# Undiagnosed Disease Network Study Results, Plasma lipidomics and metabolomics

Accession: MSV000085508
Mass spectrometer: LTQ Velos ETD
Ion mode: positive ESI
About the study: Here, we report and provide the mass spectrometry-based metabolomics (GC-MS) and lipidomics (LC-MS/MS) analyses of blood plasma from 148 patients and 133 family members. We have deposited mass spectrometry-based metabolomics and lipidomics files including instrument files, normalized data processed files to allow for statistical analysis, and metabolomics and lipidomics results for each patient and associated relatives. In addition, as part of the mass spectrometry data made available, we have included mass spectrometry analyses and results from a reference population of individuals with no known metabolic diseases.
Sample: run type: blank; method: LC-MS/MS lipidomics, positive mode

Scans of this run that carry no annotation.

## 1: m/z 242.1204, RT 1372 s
| 114.1019 | 14 |
| 122.0056 | 6 |
| 138.1010 | 11 |
| 150.9632 | 11 |
| 154.0243 | 10 |
| 156.1069 | 6 |
| 169.0891 | 16 |
| 171.9396 | 11 |
| 182.0905 | 100 |
| 184.0203 | 18 |
| 189.1609 | 7 |
| 195.1329 | 8 |
| 196.1400 | 19 |
| 196.9876 | 8 |
| 198.0384 | 6 |
| 199.1121 | 10 |
| 200.0361 | 58 |
| 201.1140 | 13 |
| 206.1096 | 16 |
| 223.1458 | 17 |
| 224.2073 | 92 |
| 225.1104 | 40 |

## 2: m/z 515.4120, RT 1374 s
| 142.9456 | 11 |
| 329.1877 | 100 |
| 347.1937 | 12 |

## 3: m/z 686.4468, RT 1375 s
| 431.0143 | 28 |
| 441.2112 | 13 |
| 523.4009 | 22 |
| 571.1067 | 14 |
| 601.0446 | 18 |
| 627.5349 | 16 |
| 628.3514 | 13 |
| 657.4346 | 16 |
| 667.6195 | 38 |
| 668.4421 | 100 |
| 669.4265 | 54 |

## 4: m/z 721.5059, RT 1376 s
| 111.9563 | 56 |
| 120.0065 | 47 |
| 121.9822 | 61 |
| 123.0419 | 80 |
| 255.0737 | 53 |
| 312.8607 | 53 |
| 371.1617 | 100 |
| 423.9499 | 62 |
| 465.4436 | 69 |
| 549.3168 | 73 |
| 667.4951 | 85 |

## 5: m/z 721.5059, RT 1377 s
| 311.1427 | 9 |
| 531.2375 | 18 |
| 575.1723 | 8 |
| 591.1804 | 16 |
| 605.0441 | 9 |
| 606.9489 | 14 |
| 633.4441 | 14 |
| 634.4421 | 8 |
| 635.5307 | 10 |
| 636.2485 | 26 |
| 636.9597 | 9 |
| 645.5635 | 12 |
| 647.3506 | 16 |
| 661.2819 | 82 |
| 663.1287 | 12 |
| 665.4552 | 13 |
| 685.4921 | 33 |
| 686.6096 | 30 |
| 694.5423 | 18 |
| 702.5042 | 29 |
| 703.4673 | 100 |
| 704.5068 | 38 |

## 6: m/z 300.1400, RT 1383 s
| 94.0079 | 11 |
| 97.0272 | 19 |
| 124.0646 | 15 |
| 144.0790 | 11 |
| 149.9840 | 21 |
| 154.0904 | 10 |
| 163.8399 | 11 |
| 168.0762 | 14 |
| 169.0304 | 27 |
| 196.2519 | 11 |
| 212.0765 | 17 |
| 214.2666 | 10 |
| 214.9624 | 20 |
| 226.8295 | 12 |
| 240.0709 | 37 |
| 241.0148 | 17 |
| 245.2577 | 32 |
| 264.2794 | 16 |
| 268.1538 | 19 |
| 272.0985 | 17 |
| 282.1842 | 97 |
| 283.2187 | 100 |

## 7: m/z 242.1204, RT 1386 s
| 73.1039 | 4 |
| 80.9827 | 6 |
| 113.0882 | 5 |
| 120.9463 | 9 |
| 139.1711 | 7 |
| 152.9413 | 4 |
| 154.1558 | 5 |
| 158.0300 | 7 |
| 169.1901 | 18 |
| 173.0324 | 5 |
| 182.0878 | 35 |
| 183.0628 | 13 |
| 183.8944 | 13 |
| 196.2068 | 25 |
| 200.0186 | 29 |
| 206.9666 | 5 |
| 208.9734 | 6 |
| 212.0304 | 6 |
| 214.1830 | 8 |
| 223.1353 | 12 |
| 224.0648 | 100 |
| 225.1345 | 22 |

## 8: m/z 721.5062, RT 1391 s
| 94.9005 | 43 |
| 109.9468 | 54 |
| 111.0512 | 47 |
| 123.0422 | 66 |
| 139.1264 | 46 |
| 190.8126 | 45 |
| 215.8237 | 48 |
| 248.2939 | 46 |
| 248.8019 | 51 |
| 255.1175 | 52 |
| 371.1644 | 100 |
| 405.1387 | 47 |
| 445.0274 | 50 |
| 579.8420 | 66 |
| 618.4348 | 50 |

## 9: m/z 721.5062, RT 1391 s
| 196.9649 | 8 |
| 489.3505 | 11 |
| 531.3325 | 16 |
| 547.3790 | 13 |
| 563.3932 | 9 |
| 589.3562 | 10 |
| 591.3273 | 12 |
| 595.2530 | 10 |
| 627.0208 | 10 |
| 633.4990 | 15 |
| 636.2789 | 21 |
| 647.2419 | 21 |
| 661.3828 | 52 |
| 662.8710 | 8 |
| 663.5254 | 28 |
| 665.3848 | 10 |
| 685.2186 | 21 |
| 686.5316 | 18 |
| 694.5771 | 13 |
| 702.6215 | 32 |
| 703.7007 | 100 |
| 704.7265 | 31 |

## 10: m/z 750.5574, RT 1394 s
| 227.1404 | 9 |
| 590.6215 | 9 |
| 626.6619 | 23 |
| 652.7389 | 9 |
| 662.4161 | 14 |
| 663.4265 | 67 |
| 665.1376 | 30 |
| 676.6448 | 13 |
| 687.3578 | 24 |
| 689.5889 | 16 |
| 690.5435 | 40 |
| 691.5186 | 11 |
| 692.5416 | 53 |
| 693.4655 | 11 |
| 708.4390 | 12 |
| 714.6093 | 15 |
| 715.6671 | 26 |
| 722.9254 | 9 |
| 723.6902 | 10 |
| 731.7299 | 31 |
| 732.6554 | 100 |
| 733.5557 | 26 |

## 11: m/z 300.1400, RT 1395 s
| 86.1115 | 8 |
| 95.0613 | 4 |
| 98.9576 | 7 |
| 116.8763 | 5 |
| 148.9757 | 4 |
| 162.1208 | 4 |
| 168.0446 | 6 |
| 170.9066 | 4 |
| 189.9879 | 11 |
| 193.2419 | 12 |
| 200.2299 | 18 |
| 205.1995 | 8 |
| 215.1146 | 15 |
| 234.2056 | 9 |
| 237.1079 | 12 |
| 240.1218 | 3 |
| 253.1447 | 8 |
| 254.1945 | 9 |
| 259.0046 | 5 |
| 266.2201 | 4 |
| 282.1985 | 23 |
| 283.0462 | 100 |

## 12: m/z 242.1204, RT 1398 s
| 80.9721 | 6 |
| 108.9875 | 6 |
| 117.1196 | 4 |
| 128.1701 | 4 |
| 141.9913 | 4 |
| 145.9327 | 2 |
| 156.1587 | 4 |
| 158.0854 | 3 |
| 159.1075 | 4 |
| 163.9819 | 3 |
| 169.1115 | 15 |
| 173.8270 | 3 |
| 179.1643 | 4 |
| 182.1640 | 44 |
| 183.0416 | 15 |
| 185.0156 | 2 |
| 196.1599 | 15 |
| 199.1704 | 11 |
| 200.0268 | 11 |
| 223.2378 | 5 |
| 224.1382 | 100 |
| 225.1460 | 27 |

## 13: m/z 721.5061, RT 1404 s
| 95.0856 | 76 |
| 107.9407 | 51 |
| 120.0738 | 57 |
| 123.0415 | 100 |
| 132.0430 | 59 |
| 153.9585 | 53 |
| 181.0849 | 82 |
| 183.9735 | 59 |
| 190.0257 | 50 |
| 301.1960 | 53 |
| 357.1480 | 63 |
| 383.9106 | 60 |
| 519.5090 | 46 |
| 549.3181 | 70 |
| 658.3487 | 59 |

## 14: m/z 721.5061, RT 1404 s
| 309.1827 | 11 |
| 371.1952 | 10 |
| 387.3248 | 12 |
| 533.3525 | 11 |
| 585.3989 | 10 |
| 589.2197 | 11 |
| 591.3061 | 20 |
| 635.7095 | 17 |
| 636.5239 | 34 |
| 647.2523 | 10 |
| 648.4974 | 15 |
| 660.7704 | 31 |
| 661.4737 | 100 |
| 663.3285 | 21 |
| 677.4103 | 11 |
| 684.8809 | 16 |
| 685.6065 | 19 |
| 686.6786 | 20 |
| 694.6360 | 12 |
| 702.7379 | 49 |
| 703.5763 | 73 |
| 704.5790 | 37 |

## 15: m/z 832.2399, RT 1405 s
| 147.0659 | 11 |
| 149.0450 | 30 |
| 167.0556 | 3 |
| 207.0325 | 7 |
| 221.0846 | 47 |
| 225.0432 | 17 |
| 239.0953 | 15 |
| 266.9992 | 12 |
| 281.0514 | 51 |
| 285.0100 | 19 |
| 299.0621 | 32 |
| 326.9665 | 7 |
| 341.0181 | 30 |
| 344.9767 | 8 |
| 355.0703 | 100 |
| 359.0290 | 19 |
| 400.9848 | 12 |
| 415.0372 | 27 |
| 418.9949 | 3 |
| 429.0888 | 7 |
| 475.0027 | 2 |
| 489.0555 | 2 |

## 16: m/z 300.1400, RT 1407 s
| 93.0919 | 4 |
| 133.0723 | 3 |
| 158.9739 | 3 |
| 167.9854 | 3 |
| 181.0824 | 9 |
| 193.0951 | 9 |
| 193.9714 | 6 |
| 200.1021 | 10 |
| 228.1010 | 9 |
| 236.2620 | 3 |
| 237.0071 | 5 |
| 240.0266 | 15 |
| 241.3060 | 8 |
| 241.9842 | 32 |
| 245.1497 | 23 |
| 253.0214 | 3 |
| 254.1065 | 11 |
| 258.0591 | 20 |
| 264.0367 | 17 |
| 271.9865 | 7 |
| 282.0555 | 32 |
| 283.2057 | 100 |

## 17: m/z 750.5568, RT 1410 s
| 487.2122 | 10 |
| 579.8337 | 10 |
| 607.1936 | 11 |
| 636.2811 | 9 |
| 647.3832 | 9 |
| 663.2593 | 26 |
| 665.2048 | 24 |
| 669.5472 | 11 |
| 687.3752 | 25 |
| 689.3831 | 17 |
| 690.4659 | 50 |
| 691.5420 | 13 |
| 692.4514 | 33 |
| 704.4954 | 10 |
| 706.3962 | 10 |
| 714.9371 | 14 |
| 715.6493 | 27 |
| 723.6496 | 12 |
| 731.6410 | 28 |
| 732.5943 | 100 |
| 733.6219 | 39 |
| 742.0657 | 12 |

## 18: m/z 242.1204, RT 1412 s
| 98.1083 | 6 |
| 113.1251 | 5 |
| 114.0398 | 12 |
| 123.9997 | 4 |
| 135.0849 | 8 |
| 142.0057 | 4 |
| 143.1696 | 4 |
| 165.2025 | 4 |
| 168.1177 | 5 |
| 178.0593 | 7 |
| 181.0143 | 9 |
| 181.9901 | 86 |
| 184.1224 | 26 |
| 196.2387 | 12 |
| 197.1857 | 5 |
| 197.8150 | 8 |
| 200.0437 | 24 |
| 205.1755 | 7 |
| 206.2116 | 8 |
| 213.1826 | 11 |
| 224.1792 | 100 |
| 225.1555 | 52 |

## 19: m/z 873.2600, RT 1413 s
| 309.3632 | 28 |
| 683.3645 | 11 |
| 711.4308 | 9 |
| 737.2779 | 13 |
| 756.8430 | 9 |
| 769.8853 | 15 |
| 784.7617 | 12 |
| 785.7256 | 14 |
| 788.1429 | 16 |
| 799.7085 | 22 |
| 810.7720 | 10 |
| 811.7984 | 12 |
| 812.7228 | 45 |
| 813.7273 | 86 |
| 814.8211 | 16 |
| 826.6741 | 42 |
| 827.6615 | 19 |
| 837.0959 | 17 |
| 837.8712 | 10 |
| 854.7394 | 100 |
| 855.7142 | 70 |
| 856.5118 | 33 |

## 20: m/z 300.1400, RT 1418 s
| 82.9974 | 11 |
| 98.0292 | 19 |
| 114.0039 | 6 |
| 137.0650 | 10 |
| 152.9306 | 14 |
| 167.9931 | 10 |
| 176.0826 | 17 |
| 195.1336 | 11 |
| 200.0350 | 13 |
| 214.2389 | 10 |
| 225.1967 | 11 |
| 226.8458 | 13 |
| 237.1957 | 9 |
| 240.1403 | 7 |
| 241.0402 | 9 |
| 242.2463 | 14 |
| 245.0063 | 5 |
| 254.1918 | 21 |
| 263.2585 | 10 |
| 271.9435 | 11 |
| 282.2608 | 78 |
| 283.2306 | 100 |

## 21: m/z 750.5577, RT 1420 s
| 358.8334 | 10 |
| 620.3016 | 10 |
| 663.3814 | 32 |
| 664.9540 | 25 |
| 669.4081 | 9 |
| 673.5882 | 14 |
| 687.5370 | 41 |
| 689.6552 | 15 |
| 690.3982 | 32 |
| 691.4265 | 23 |
| 692.2903 | 25 |
| 693.1470 | 20 |
| 704.5054 | 10 |
| 708.6130 | 14 |
| 714.3431 | 17 |
| 715.4487 | 42 |
| 723.6743 | 15 |
| 728.0880 | 9 |
| 731.6530 | 32 |
| 732.5118 | 100 |
| 733.4255 | 27 |
| 741.0353 | 14 |

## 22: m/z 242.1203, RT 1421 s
| 81.0122 | 6 |
| 98.0747 | 6 |
| 109.9744 | 7 |
| 123.0739 | 7 |
| 126.0793 | 4 |
| 135.1713 | 5 |
| 138.1714 | 4 |
| 139.9568 | 4 |
| 142.0038 | 5 |
| 153.1844 | 6 |
| 169.1431 | 6 |
| 170.9548 | 6 |
| 181.8884 | 100 |
| 182.9319 | 18 |
| 184.0563 | 19 |
| 196.1299 | 21 |
| 200.0471 | 39 |
| 206.1229 | 11 |
| 207.0413 | 17 |
| 214.1061 | 14 |
| 224.0803 | 97 |
| 225.0739 | 47 |

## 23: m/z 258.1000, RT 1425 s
| 95.0476 | 4 |
| 110.0848 | 4 |
| 122.0856 | 4 |
| 124.0885 | 4 |
| 128.0220 | 6 |
| 137.1331 | 8 |
| 164.0288 | 5 |
| 170.0430 | 8 |
| 173.8819 | 4 |
| 183.0556 | 7 |
| 198.0640 | 14 |
| 199.0041 | 6 |
| 201.8415 | 6 |
| 212.1319 | 8 |
| 213.1593 | 5 |
| 213.8761 | 9 |
| 214.9998 | 9 |
| 216.2185 | 10 |
| 225.2783 | 4 |
| 226.2103 | 9 |
| 240.1609 | 45 |
| 241.0912 | 100 |

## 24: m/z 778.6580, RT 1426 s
| 731.4504 | 6 |
| 743.4497 | 100 |
| 760.5619 | 12 |
| 761.4644 | 20 |
| 762.2778 | 2 |

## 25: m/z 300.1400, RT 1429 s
| 98.1076 | 2 |
| 115.0998 | 3 |
| 127.9696 | 3 |
| 151.9714 | 7 |
| 180.2168 | 5 |
| 182.1588 | 6 |
| 195.2094 | 3 |
| 200.2035 | 11 |
| 211.2630 | 3 |
| 225.0875 | 5 |
| 240.1122 | 13 |
| 241.1027 | 10 |
| 242.0630 | 5 |
| 245.0919 | 11 |
| 258.9796 | 4 |
| 271.0961 | 4 |
| 272.2341 | 4 |
| 282.1890 | 39 |
| 283.1961 | 100 |

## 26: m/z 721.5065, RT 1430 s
| 123.0419 | 84 |
| 181.0832 | 100 |
| 188.9724 | 52 |
| 372.3130 | 63 |
| 516.5478 | 46 |
| 516.5751 | 45 |
| 605.8149 | 71 |
| 667.4850 | 77 |

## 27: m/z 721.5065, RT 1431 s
| 403.2356 | 5 |
| 408.4092 | 4 |
| 515.4047 | 4 |
| 573.3487 | 5 |
| 585.2405 | 4 |
| 591.3351 | 7 |
| 595.2896 | 4 |
| 607.1664 | 4 |
| 633.5863 | 5 |
| 636.3829 | 16 |
| 647.4125 | 9 |
| 660.6741 | 4 |
| 661.5436 | 30 |
| 663.3063 | 8 |
| 685.5524 | 8 |
| 686.6485 | 9 |
| 691.3293 | 4 |
| 694.5257 | 4 |
| 702.5278 | 11 |
| 703.5095 | 29 |
| 704.5330 | 17 |
| 721.4989 | 100 |

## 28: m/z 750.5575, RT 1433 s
| 308.7574 | 4 |
| 479.3044 | 3 |
| 492.8173 | 6 |
| 618.5059 | 5 |
| 620.3544 | 4 |
| 662.2460 | 11 |
| 663.3754 | 23 |
| 665.2908 | 14 |
| 686.5898 | 4 |
| 687.5540 | 9 |
| 689.5882 | 10 |
| 690.5536 | 21 |
| 692.4363 | 17 |
| 704.5418 | 10 |
| 713.7447 | 6 |
| 714.5698 | 7 |
| 715.5621 | 14 |
| 723.5791 | 4 |
| 731.5894 | 15 |
| 732.5829 | 39 |
| 733.5096 | 31 |
| 750.5662 | 100 |

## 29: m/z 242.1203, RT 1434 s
| 74.1084 | 7 |
| 82.0333 | 4 |
| 96.0965 | 3 |
| 97.0375 | 8 |
| 98.1277 | 17 |
| 123.1633 | 5 |
| 156.0675 | 6 |
| 156.8514 | 3 |
| 170.0274 | 4 |
| 177.8981 | 5 |
| 179.1324 | 9 |
| 181.0366 | 14 |
| 182.1081 | 56 |
| 183.2156 | 15 |
| 184.2356 | 9 |
| 194.1422 | 5 |
| 196.1250 | 31 |
| 200.1110 | 41 |
| 207.1124 | 5 |
| 214.2237 | 10 |
| 224.1270 | 100 |
| 225.1366 | 46 |

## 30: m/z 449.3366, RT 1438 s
| 211.1860 | 7 |
| 277.2171 | 5 |
| 290.2765 | 5 |
| 307.3448 | 5 |
| 319.2281 | 7 |
| 335.4052 | 9 |
| 349.2366 | 4 |
| 351.2288 | 5 |
| 361.3160 | 19 |
| 363.8519 | 5 |
| 385.7947 | 6 |
| 389.2735 | 30 |
| 391.2129 | 16 |
| 403.3110 | 7 |
| 404.4218 | 5 |
| 405.2757 | 7 |
| 407.1362 | 6 |
| 408.1134 | 6 |
| 413.3906 | 12 |
| 414.2726 | 5 |
| 431.3091 | 100 |
| 432.3302 | 15 |
